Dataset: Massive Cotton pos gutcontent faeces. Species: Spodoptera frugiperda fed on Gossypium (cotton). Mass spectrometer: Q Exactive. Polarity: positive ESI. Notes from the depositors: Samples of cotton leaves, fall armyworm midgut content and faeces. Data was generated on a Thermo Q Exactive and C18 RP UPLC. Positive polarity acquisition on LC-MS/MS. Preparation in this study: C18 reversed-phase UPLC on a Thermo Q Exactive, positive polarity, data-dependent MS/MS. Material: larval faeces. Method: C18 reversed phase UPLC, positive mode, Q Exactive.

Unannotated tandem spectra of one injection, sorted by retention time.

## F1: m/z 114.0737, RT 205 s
m/z | int
--- | ---
68.0016 | 32
69.0705 | 44
72.9378 | 999
73.0474 | 292
77.0067 | 46
79.0547 | 51
83.9987 | 36
86.0120 | 60
86.0605 | 32
90.9482 | 324
91.0579 | 475
92.8663 | 40
96.0814 | 29

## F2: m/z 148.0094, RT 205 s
m/z | int
--- | ---
78.9976 | 26
80.9933 | 81
88.0143 | 27
97.0081 | 23
99.0038 | 267
104.0091 | 150
113.9639 | 29
122.0195 | 999
126.9984 | 25
131.9512 | 27
131.9745 | 23
132.0037 | 607

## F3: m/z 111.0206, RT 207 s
m/z | int
--- | ---
78.9995 | 78
79.0184 | 56
83.0610 | 40
88.0048 | 999
97.0101 | 157

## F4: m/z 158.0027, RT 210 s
m/z | int
--- | ---
54.9475 | 22
63.0029 | 24
70.9425 | 65
78.9976 | 135
84.9603 | 54
95.9739 | 42
97.0081 | 158
98.0603 | 22
98.9759 | 40
100.0760 | 21
106.9924 | 701
111.9687 | 347
125.0028 | 999
129.9791 | 90
135.0234 | 106
139.9634 | 49
158.0030 | 55

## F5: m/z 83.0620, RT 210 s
m/z | int
--- | ---
56.0501 | 999
56.9655 | 635
61.3136 | 533
62.4657 | 482
65.2803 | 535
72.0284 | 519

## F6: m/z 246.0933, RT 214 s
m/z | int
--- | ---
77.9830 | 25
89.9643 | 43
101.9641 | 338
115.9795 | 38
116.9748 | 72
118.0866 | 33
119.9743 | 56
126.9591 | 118
128.0195 | 304
130.9903 | 131
131.9745 | 53
132.9696 | 76
141.0515 | 35
141.1022 | 28
142.0865 | 33
143.9855 | 317
144.9694 | 99
146.0299 | 999
149.0009 | 224
159.0615 | 66
161.0010 | 76
161.9961 | 330
164.0403 | 141
169.9648 | 30
173.9961 | 281
174.9799 | 41
176.9722 | 89
177.0716 | 31
186.9913 | 183
187.0565 | 761
192.0066 | 335
204.0069 | 45
204.9670 | 31
205.0020 | 324
217.9861 | 44
218.9810 | 457

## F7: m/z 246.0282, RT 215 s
m/z | int
--- | ---
60.0450 | 36
89.9641 | 41
101.9641 | 561
115.9797 | 45
116.9747 | 133
126.9593 | 227
128.0195 | 355
130.9905 | 197
131.9742 | 124
132.9694 | 148
141.1022 | 44
142.0863 | 39
142.9899 | 53
143.9855 | 468
144.9696 | 166
146.0299 | 999
149.0010 | 319
156.9694 | 61
159.0616 | 80
161.0009 | 118
161.9961 | 512
164.0405 | 165
169.9646 | 66
173.9960 | 477
174.9801 | 54
176.9717 | 77
185.9957 | 47
186.9915 | 304
187.0563 | 824
187.1082 | 97
192.0065 | 563
203.0216 | 38
204.0067 | 81
205.0018 | 500
205.0666 | 50
218.9810 | 698

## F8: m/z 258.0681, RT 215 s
m/z | int
--- | ---
55.0839 | 26
57.0554 | 28
60.0452 | 25
75.0084 | 28
80.9934 | 24
83.0218 | 32
104.1074 | 145
110.1126 | 29
117.0511 | 37
124.8438 | 28
124.9996 | 39
130.0465 | 62
142.0463 | 302
143.0412 | 39
144.0256 | 31
160.0568 | 999
161.0519 | 110
171.0729 | 193
173.0517 | 37
178.0672 | 330
179.0627 | 60
189.0836 | 61
202.0785 | 101

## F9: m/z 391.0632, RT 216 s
m/z | int
--- | ---
58.9898 | 31
77.9741 | 31
98.9870 | 336
116.9976 | 133
128.0135 | 128
143.1854 | 42
146.0236 | 75
154.9754 | 33
159.0190 | 999
171.0188 | 232
174.9440 | 34
177.0296 | 839
189.0296 | 205
195.0405 | 41
200.0455 | 57
215.0089 | 251
219.0514 | 152
224.0147 | 50
227.9932 | 69
231.0514 | 401
244.0369 | 42
270.9719 | 41
287.0409 | 81
288.0248 | 53
314.0042 | 57
331.0306 | 94

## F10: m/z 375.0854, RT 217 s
m/z | int
--- | ---
55.0368 | 29
83.0222 | 791
112.0359 | 32
112.9409 | 41
130.0465 | 30
139.0115 | 379
143.0415 | 462
155.0419 | 88
161.0521 | 999
163.0960 | 31
167.2127 | 32
172.0679 | 279
173.0521 | 74
179.0624 | 279
184.0685 | 58
190.0786 | 119
199.0439 | 766
200.0856 | 32
203.0739 | 128
215.0737 | 499
216.8531 | 91
227.0742 | 124
228.0574 | 41
233.0847 | 204
245.0838 | 45
271.0638 | 77
274.0473 | 35
282.0310 | 33
301.1693 | 34
326.7281 | 38
372.0547 | 32

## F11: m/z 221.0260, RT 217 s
m/z | int
--- | ---
84.9603 | 71
87.9777 | 20
117.9879 | 29
132.9910 | 34
133.9749 | 138
141.0252 | 85
143.9969 | 123
152.0413 | 201
156.9910 | 21
160.9934 | 84
162.0074 | 123
175.0013 | 137
177.0364 | 999
179.9799 | 24
193.0119 | 80
195.0472 | 94
221.0260 | 27

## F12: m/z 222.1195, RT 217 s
m/z | int
--- | ---
51.9410 | 47
61.0404 | 959
84.9603 | 48
117.0297 | 165
127.9342 | 40
130.9668 | 90
131.9746 | 55
133.9747 | 62
134.0562 | 469
141.9525 | 50
145.0001 | 62
148.9772 | 177
153.0448 | 69
157.9252 | 47
162.0077 | 55
163.0032 | 58
163.0109 | 54
166.9874 | 167
171.1657 | 46
177.0360 | 105
177.0621 | 349
177.9466 | 158
178.0330 | 120
178.0405 | 273
178.1924 | 45
181.0564 | 186
190.0036 | 295
208.0140 | 999
218.8906 | 72

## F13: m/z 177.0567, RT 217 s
m/z | int
--- | ---
59.0611 | 35
61.0404 | 999
62.0374 | 166
62.0437 | 291
72.9380 | 27
74.0243 | 138
75.0277 | 93
89.9643 | 33
101.9643 | 24
113.9639 | 33
115.9797 | 817
117.0296 | 95
118.0269 | 36
118.0330 | 133
131.9745 | 893
133.9901 | 157
134.0564 | 25
135.0598 | 58
142.0462 | 57
146.0298 | 38
147.9694 | 23
149.9849 | 239
159.9693 | 266
160.0568 | 239

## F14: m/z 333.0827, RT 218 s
m/z | int
--- | ---
54.0059 | 63
86.8780 | 54
97.0465 | 60
98.9872 | 363
116.9974 | 119
121.8661 | 64
128.0133 | 129
158.0239 | 999
165.0102 | 64
171.0193 | 130
176.0345 | 644
177.0297 | 143
189.0295 | 144
217.7885 | 140
218.0559 | 216
230.0564 | 212
232.9283 | 84

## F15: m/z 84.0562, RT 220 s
m/z | int
--- | ---
56.0502 | 121
84.0563 | 999

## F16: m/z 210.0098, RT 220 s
m/z | int
--- | ---
130.9669 | 65
148.9771 | 175
166.9876 | 186
168.9837 | 36
171.9932 | 45
182.0594 | 21
190.0037 | 274
192.0084 | 20
208.0141 | 999
210.0095 | 325

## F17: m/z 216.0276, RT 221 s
m/z | int
--- | ---
53.0138 | 46
81.1157 | 47
97.9917 | 58
119.0303 | 63
132.9907 | 199
133.9748 | 191
151.0014 | 83
153.0406 | 57
153.9460 | 50
156.9907 | 70
160.0568 | 79
162.0539 | 124
163.9356 | 58
164.9921 | 87
174.9763 | 82
175.0014 | 999
175.0564 | 76
181.7890 | 54
193.0119 | 378
198.0010 | 161
206.0186 | 169

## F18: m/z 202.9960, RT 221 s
m/z | int
--- | ---
84.9603 | 999
97.9918 | 110
98.0606 | 57
102.9707 | 98
116.0022 | 73
116.0708 | 36
133.9748 | 84
134.0126 | 31
143.9969 | 877
144.0656 | 47
162.0075 | 842
180.0181 | 66

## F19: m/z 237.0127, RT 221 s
m/z | int
--- | ---
59.0148 | 31
59.0172 | 37
83.1007 | 38
128.9510 | 53
148.9775 | 62
149.9786 | 75
166.9879 | 107
176.9721 | 274
177.9752 | 316
190.0038 | 104
190.9651 | 33
191.0070 | 317
195.9844 | 112
208.0142 | 197
209.0172 | 999
213.9229 | 113
237.0114 | 119

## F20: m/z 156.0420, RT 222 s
m/z | int
--- | ---
55.9352 | 118
74.0973 | 76
88.9565 | 72
106.9192 | 61
106.9668 | 61
124.0950 | 59
130.0633 | 72
132.9587 | 142
132.9823 | 98
138.8576 | 54
142.0253 | 124
156.0423 | 999

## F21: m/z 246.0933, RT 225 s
m/z | int
--- | ---
60.0451 | 43
74.8892 | 22
100.0247 | 40
101.9641 | 49
116.9750 | 27
126.9593 | 31
128.0195 | 464
128.9513 | 40
131.1227 | 22
131.9746 | 31
138.0320 | 21
141.0510 | 26
143.9859 | 28
146.0299 | 999
159.0618 | 99
161.9964 | 51
164.0403 | 128
173.9964 | 30
176.9718 | 136
177.0721 | 35
186.9917 | 23
187.0566 | 716
187.1078 | 24
189.0334 | 27
192.0066 | 51
194.9830 | 25
204.9670 | 40
205.0017 | 29
205.0670 | 51
218.9820 | 53
219.1188 | 35
228.8048 | 21

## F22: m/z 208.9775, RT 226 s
m/z | int
--- | ---
58.9313 | 44
62.9200 | 44
72.0450 | 111
84.9601 | 69
107.9301 | 51
120.0480 | 117
123.9739 | 82
128.9509 | 120
131.9684 | 45
131.9745 | 77
138.0580 | 106
139.8757 | 43
140.0300 | 185
146.9615 | 55
148.9770 | 84
149.9406 | 662
150.0144 | 130
163.0458 | 104
166.9876 | 100
167.9509 | 999
167.9890 | 55
168.0249 | 366
173.0739 | 208
176.9722 | 310
179.0602 | 77
181.0564 | 739
190.9878 | 140
191.0060 | 132
191.0851 | 54
192.0685 | 339
194.9821 | 93

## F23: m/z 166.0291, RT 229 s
m/z | int
--- | ---
60.0450 | 23
88.9531 | 126
120.0327 | 41
121.9585 | 21
130.0081 | 44
130.0171 | 46
138.0341 | 46
142.9669 | 110
148.0187 | 788
148.0274 | 149
166.0292 | 999

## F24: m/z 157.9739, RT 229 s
m/z | int
--- | ---
60.0451 | 999
84.9604 | 21
97.0082 | 42
106.9924 | 145
111.9688 | 91
115.0337 | 29
125.0029 | 182
129.9794 | 54

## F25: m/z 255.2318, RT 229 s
m/z | int
--- | ---
55.9351 | 26
57.0707 | 23
81.0708 | 25
83.0862 | 29
95.0860 | 25
114.0304 | 30
136.9312 | 426
154.9418 | 478
157.0363 | 21
169.9328 | 21
172.9524 | 400
183.9126 | 53
189.9414 | 22
190.9633 | 40
195.9125 | 24
195.9685 | 268
208.9440 | 26
213.9227 | 246
213.9415 | 55
213.9789 | 999
226.9541 | 59
231.9335 | 80
231.9516 | 146
231.9892 | 158
236.9408 | 202
255.2320 | 67

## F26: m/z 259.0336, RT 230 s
m/z | int
--- | ---
181.0563 | 396
181.9873 | 82
199.9880 | 174
199.9979 | 999
217.9724 | 62
217.9993 | 524
218.0076 | 869
235.8711 | 85
239.0284 | 70
241.0228 | 528
256.9402 | 432

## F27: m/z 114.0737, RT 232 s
m/z | int
--- | ---
69.0706 | 76
72.9378 | 999
73.0475 | 474
79.0416 | 43
79.0548 | 46
90.9483 | 308
91.0579 | 514
94.8839 | 38

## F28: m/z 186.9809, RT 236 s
m/z | int
--- | ---
55.9351 | 35
100.0249 | 74
105.9352 | 56
110.0090 | 21
116.9520 | 43
117.9600 | 29
118.0352 | 124
118.9429 | 22
118.9676 | 37
119.9755 | 116
128.0195 | 294
128.9510 | 50
134.9625 | 23
135.9453 | 27
136.0456 | 46
141.0509 | 26
145.9547 | 21
146.0299 | 999
159.0616 | 85
163.9402 | 117
163.9651 | 39
164.0405 | 173
177.0721 | 22
181.9508 | 52

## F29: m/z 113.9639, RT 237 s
m/z | int
--- | ---
69.0706 | 58
72.9378 | 999
73.0475 | 372
79.0550 | 43
90.9483 | 306
91.0010 | 41
91.0579 | 468
92.0965 | 35
113.9639 | 158

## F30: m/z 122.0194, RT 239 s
m/z | int
--- | ---
59.0056 | 32
79.0184 | 43
97.0080 | 66
104.0092 | 67
122.0195 | 999
